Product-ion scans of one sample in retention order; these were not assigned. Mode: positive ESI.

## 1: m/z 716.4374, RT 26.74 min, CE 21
89.0598 [56]; 89.9872 [16]; 96.9852 [17]; 100.9591 [18]; 133.0862 [35]; 225.1273 [20]; 280.2347 [19]; 527.1613 [21]; 716.4368 [100]

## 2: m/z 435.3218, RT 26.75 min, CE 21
54.7331 [83]; 55.1008 [72]; 65.8506 [74]; 104.9751 [66]; 108.2181 [61]; 166.3322 [66]; 272.4989 [72]; 280.8139 [66]; 435.3208 [100]

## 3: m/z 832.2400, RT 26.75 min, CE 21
152.9697 [18]; 155.1128 [20]; 158.9642 [40]; 176.0653 [18]; 200.2073 [23]; 281.0524 [22]; 299.0615 [39]; 300.0625 [26]; 355.0703 [100]; 356.0705 [66]; 829.5226 [21]

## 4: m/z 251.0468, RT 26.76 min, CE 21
58.9473 [1]; 94.0279 [2]; 98.9839 [3]; 123.1487 [2]; 195.0799 [2]; 195.1023 [2]; 212.0883 [2]; 223.0751 [2]; 251.0467 [100]

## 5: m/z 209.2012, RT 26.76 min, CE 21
127.1234 [1]; 135.0804 [1]; 149.0233 [3]; 202.0899 [1]; 209.2011 [100]

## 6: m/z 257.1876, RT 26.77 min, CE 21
88.0757 [8]; 195.0123 [7]; 257.1879 [100]

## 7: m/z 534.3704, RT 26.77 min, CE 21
60.0808 [82]; 125.9662 [10]; 255.1706 [10]; 405.4952 [9]; 534.3725 [100]

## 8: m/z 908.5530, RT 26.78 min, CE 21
105.0698 [72]; 112.9616 [51]; 117.1318 [51]; 119.9505 [49]; 133.0859 [100]; 214.0748 [56]; 329.1890 [59]; 539.5301 [49]

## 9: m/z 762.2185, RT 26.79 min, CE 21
133.0859 [30]; 184.0736 [82]; 574.7784 [20]; 577.5154 [53]; 762.2247 [100]

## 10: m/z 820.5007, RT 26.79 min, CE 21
89.0598 [16]; 105.0700 [22]; 133.0860 [17]; 155.0747 [6]; 177.1124 [13]; 242.1097 [6]; 820.5000 [100]

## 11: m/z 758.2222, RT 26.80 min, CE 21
133.0860 [20]; 149.0449 [18]; 153.9341 [10]; 165.0382 [11]; 184.0735 [100]; 221.0842 [17]; 244.8102 [11]; 281.0500 [17]; 299.0618 [41]; 300.0623 [20]; 355.0689 [12]; 359.0281 [12]; 361.0253 [13]; 384.2921 [11]; 387.9721 [10]; 416.0369 [18]; 417.0342 [23]; 429.0854 [15]; 431.0886 [26]; 504.1081 [17]; 505.1039 [18]

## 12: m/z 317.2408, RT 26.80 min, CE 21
102.1277 [100]; 120.8817 [12]; 126.0729 [11]; 288.1117 [14]; 299.1619 [20]

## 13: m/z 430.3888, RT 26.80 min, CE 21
60.0809 [3]; 64.9774 [5]; 98.9842 [7]; 105.9281 [3]; 141.9008 [3]; 158.9640 [48]; 201.1699 [4]; 203.7875 [3]; 258.8938 [4]; 311.2942 [52]; 359.0360 [4]; 360.0284 [4]; 381.2342 [3]; 430.3889 [100]

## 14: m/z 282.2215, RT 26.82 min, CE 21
57.0653 [4]; 98.0131 [4]; 193.8732 [3]; 282.2219 [100]

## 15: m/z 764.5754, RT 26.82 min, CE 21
102.1276 [100]; 158.9636 [16]; 203.0853 [56]; 214.0944 [11]; 376.4018 [11]; 733.6354 [11]; 764.5716 [40]

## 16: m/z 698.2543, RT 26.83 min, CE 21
158.9637 [25]; 199.0081 [19]; 221.0847 [54]; 225.0426 [22]; 239.0955 [24]; 263.2520 [15]; 295.1037 [44]; 299.0597 [16]; 369.1224 [44]; 481.8407 [16]; 494.0007 [18]; 698.2540 [100]

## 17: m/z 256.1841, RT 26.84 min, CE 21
88.0756 [9]; 194.0094 [8]; 256.1844 [100]

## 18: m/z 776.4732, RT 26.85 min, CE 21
89.0598 [23]; 105.0699 [27]; 133.0860 [25]; 187.0671 [9]; 328.6940 [7]; 329.1902 [10]; 401.9404 [8]; 640.9250 [9]; 690.8436 [9]; 776.4737 [100]

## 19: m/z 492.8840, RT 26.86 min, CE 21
102.1277 [100]; 103.1311 [4]

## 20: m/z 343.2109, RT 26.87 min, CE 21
157.0130 [35]; 179.9375 [16]; 200.9378 [18]; 203.0856 [100]; 305.9039 [16]

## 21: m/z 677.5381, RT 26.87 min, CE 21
100.1081 [85]; 110.9892 [75]; 113.1427 [74]; 148.9744 [92]; 162.9742 [85]; 178.8427 [82]; 280.2053 [99]; 287.2567 [83]; 482.9672 [87]; 512.9490 [85]; 572.9041 [100]

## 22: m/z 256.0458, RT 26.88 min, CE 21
194.0092 [58]; 256.0463 [100]

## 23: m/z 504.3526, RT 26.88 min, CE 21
71.8906 [17]; 82.0080 [17]; 102.1277 [100]; 120.1351 [17]; 157.1209 [17]; 203.0699 [16]; 276.9247 [19]

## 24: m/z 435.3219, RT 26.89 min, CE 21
89.0598 [100]; 117.0037 [70]; 125.0232 [60]; 254.2704 [78]; 284.3154 [64]; 322.9157 [64]

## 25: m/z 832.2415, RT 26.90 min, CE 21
128.9682 [4]; 149.0448 [9]; 221.0851 [11]; 225.0422 [8]; 239.0948 [8]; 268.0633 [4]; 281.0508 [9]; 289.1364 [4]; 291.1927 [5]; 299.0616 [10]; 342.7454 [4]; 355.0701 [36]; 359.0287 [7]; 429.0887 [9]; 692.2072 [4]; 824.8818 [4]; 832.2394 [100]

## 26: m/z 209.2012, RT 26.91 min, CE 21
149.0231 [3]; 167.0338 [1]; 209.2011 [100]

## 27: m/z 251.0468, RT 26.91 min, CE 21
159.8483 [1]; 176.9509 [1]; 195.0809 [1]; 203.0852 [10]; 223.0754 [2]; 233.0363 [1]; 251.0468 [100]

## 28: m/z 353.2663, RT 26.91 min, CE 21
80.9479 [10]; 148.8358 [3]; 158.9637 [4]; 223.9046 [3]; 235.0511 [3]; 353.2665 [100]

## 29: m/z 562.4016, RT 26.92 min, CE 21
60.9070 [10]; 62.9445 [9]; 85.0416 [10]; 88.1121 [100]; 207.0287 [12]; 478.1843 [13]; 562.3946 [18]

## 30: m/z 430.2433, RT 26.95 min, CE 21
64.9774 [16]; 96.8871 [8]; 98.9842 [21]; 158.9640 [100]; 311.2946 [37]; 374.3499 [9]; 430.2417 [87]

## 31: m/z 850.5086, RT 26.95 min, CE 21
118.0021 [8]; 119.9699 [8]; 129.9979 [7]; 139.8649 [7]; 147.8129 [7]; 174.8681 [7]; 304.8424 [7]; 304.9367 [9]; 352.1059 [8]; 437.4116 [7]; 443.1703 [44]; 525.9892 [9]; 555.2969 [18]; 591.2201 [14]; 609.2321 [14]; 850.5095 [100]

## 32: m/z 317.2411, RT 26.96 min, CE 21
102.1276 [100]; 138.8714 [11]; 168.0505 [11]

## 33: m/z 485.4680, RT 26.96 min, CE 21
79.9981 [13]; 101.8972 [12]; 102.1276 [100]; 113.9700 [16]; 222.2135 [14]; 450.4447 [14]

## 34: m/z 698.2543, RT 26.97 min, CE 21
102.1274 [18]; 151.0209 [20]; 221.0843 [42]; 239.0949 [34]; 295.1030 [61]; 369.1223 [31]; 380.3601 [17]; 698.2570 [100]

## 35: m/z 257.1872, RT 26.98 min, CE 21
203.0858 [16]; 257.1882 [100]

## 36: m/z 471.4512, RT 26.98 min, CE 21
80.9477 [34]; 88.1121 [100]; 110.0946 [25]; 357.2584 [30]; 398.4048 [26]

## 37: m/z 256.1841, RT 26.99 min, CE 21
88.0756 [10]; 194.0094 [12]; 256.1845 [100]

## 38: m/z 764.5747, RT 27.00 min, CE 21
102.1277 [100]; 117.0813 [6]; 174.9914 [6]; 265.3076 [5]; 265.9968 [6]; 270.8861 [6]; 638.9646 [7]; 693.7043 [6]; 764.5749 [28]

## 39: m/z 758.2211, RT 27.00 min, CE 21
125.9620 [2]; 149.0449 [5]; 167.0551 [4]; 184.0733 [5]; 203.0858 [15]; 221.0842 [7]; 225.0430 [5]; 239.0947 [6]; 253.9633 [2]; 281.0514 [8]; 299.0618 [29]; 341.0179 [3]; 344.9768 [2]; 355.0702 [11]; 359.0282 [17]; 402.3348 [2]; 415.0364 [10]; 429.0893 [14]; 457.1463 [2]; 503.1075 [10]; 523.3192 [3]; 758.2213 [100]

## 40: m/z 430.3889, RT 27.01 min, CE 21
60.0808 [11]; 63.9131 [6]; 64.9772 [12]; 82.8732 [6]; 91.0576 [7]; 98.9840 [9]; 145.9479 [7]; 158.9639 [100]; 263.8034 [5]; 311.2941 [15]; 320.9188 [9]; 430.3878 [37]

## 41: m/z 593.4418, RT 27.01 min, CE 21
81.0136 [16]; 89.0598 [22]; 91.9572 [15]; 126.9709 [16]; 133.0857 [18]; 247.8071 [17]; 584.9319 [22]; 593.4417 [100]

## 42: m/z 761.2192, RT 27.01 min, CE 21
115.0232 [7]; 166.0433 [6]; 184.0735 [100]; 259.7605 [8]; 262.0302 [6]; 299.0634 [7]; 312.8542 [7]; 340.7890 [8]; 363.7701 [7]; 366.1652 [8]; 382.8431 [8]; 390.9481 [6]; 410.2165 [7]; 417.0338 [9]; 574.5944 [7]; 579.0634 [8]; 761.2208 [91]

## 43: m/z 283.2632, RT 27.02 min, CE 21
57.0698 [2]; 102.0314 [2]; 110.1306 [2]; 138.1336 [2]; 283.2632 [100]

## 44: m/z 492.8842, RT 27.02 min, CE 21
102.1276 [100]

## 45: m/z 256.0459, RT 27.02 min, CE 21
88.0759 [93]; 256.0464 [100]

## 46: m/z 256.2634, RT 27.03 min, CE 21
256.0459 [1]; 256.1846 [6]; 256.2633 [100]

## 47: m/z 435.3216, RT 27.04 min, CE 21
86.0147 [68]; 98.9842 [69]; 234.7678 [87]; 239.1490 [100]; 285.0006 [76]; 332.0099 [65]; 361.8507 [72]

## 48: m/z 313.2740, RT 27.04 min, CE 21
271.0763 [5]; 313.2738 [100]

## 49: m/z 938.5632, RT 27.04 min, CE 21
134.9704 [19]; 237.1119 [63]; 293.1747 [66]; 372.8920 [19]; 560.5839 [19]; 775.7346 [20]; 875.3749 [20]; 921.5287 [26]; 938.5621 [100]

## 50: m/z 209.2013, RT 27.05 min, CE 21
149.0232 [4]; 209.2011 [100]

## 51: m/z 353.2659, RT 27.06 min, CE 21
65.0457 [2]; 80.9477 [10]; 83.0111 [2]; 221.0482 [2]; 353.2661 [100]

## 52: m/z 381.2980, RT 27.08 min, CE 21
90.0432 [6]; 381.2986 [100]

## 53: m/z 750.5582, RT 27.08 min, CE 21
88.1120 [100]; 107.9670 [9]; 280.1283 [9]; 346.3644 [11]; 750.5563 [54]

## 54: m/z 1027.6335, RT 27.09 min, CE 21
108.9673 [13]; 141.0915 [15]; 153.9971 [11]; 157.8465 [12]; 202.0900 [20]; 300.9807 [12]; 387.7552 [14]; 496.6869 [12]; 563.2267 [19]; 564.2281 [13]; 676.3556 [23]; 732.4129 [29]; 740.0223 [13]; 1027.6329 [100]

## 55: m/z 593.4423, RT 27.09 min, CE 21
129.0413 [28]; 161.8873 [29]; 191.8291 [25]; 198.7941 [27]; 202.8365 [31]; 433.9456 [32]; 470.0884 [33]; 529.0458 [29]; 593.4424 [100]

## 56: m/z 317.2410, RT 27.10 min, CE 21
91.9025 [16]; 102.1278 [100]; 105.1037 [16]; 167.8821 [15]; 285.2979 [22]; 299.1612 [30]

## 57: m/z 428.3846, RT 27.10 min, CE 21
51.0750 [44]; 88.0174 [47]; 96.1139 [50]; 98.9843 [63]; 278.8544 [46]; 359.0295 [100]; 428.3829 [61]

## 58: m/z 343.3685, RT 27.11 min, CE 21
103.9640 [88]; 157.9865 [91]; 167.1468 [100]; 169.1892 [87]; 208.9230 [89]; 296.9630 [90]

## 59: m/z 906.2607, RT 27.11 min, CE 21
105.8782 [16]; 299.0628 [23]; 341.0186 [20]; 355.0699 [27]; 394.2276 [20]; 429.0895 [35]; 570.4843 [17]; 906.2596 [100]

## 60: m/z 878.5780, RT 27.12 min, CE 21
209.9533 [5]; 415.1753 [39]; 471.2385 [37]; 527.2999 [50]; 563.2275 [16]; 581.2383 [20]; 583.3624 [8]; 619.2902 [17]; 637.3000 [8]; 675.3514 [13]; 731.4152 [21]; 749.4295 [12]; 878.5778 [100]

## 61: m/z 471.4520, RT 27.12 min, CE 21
60.9195 [54]; 80.9476 [54]; 82.1116 [47]; 88.1121 [90]; 102.1278 [100]

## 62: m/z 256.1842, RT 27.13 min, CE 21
194.0091 [7]; 256.1841 [100]

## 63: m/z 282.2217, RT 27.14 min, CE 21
64.0046 [1]; 118.0102 [1]; 170.1874 [2]; 203.0853 [7]; 254.0162 [1]; 282.2216 [100]

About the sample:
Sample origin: Homo sapiens; human cytomegalovirus
MS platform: Thermo Orbitrap Exploris 240
Treatment: HCMV infection with vehicle (water)
Strain: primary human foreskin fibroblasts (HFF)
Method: positive mode, reversed phase C18
Time: 72 hours post infection
Material: cultured primary fibroblast cells
Sample: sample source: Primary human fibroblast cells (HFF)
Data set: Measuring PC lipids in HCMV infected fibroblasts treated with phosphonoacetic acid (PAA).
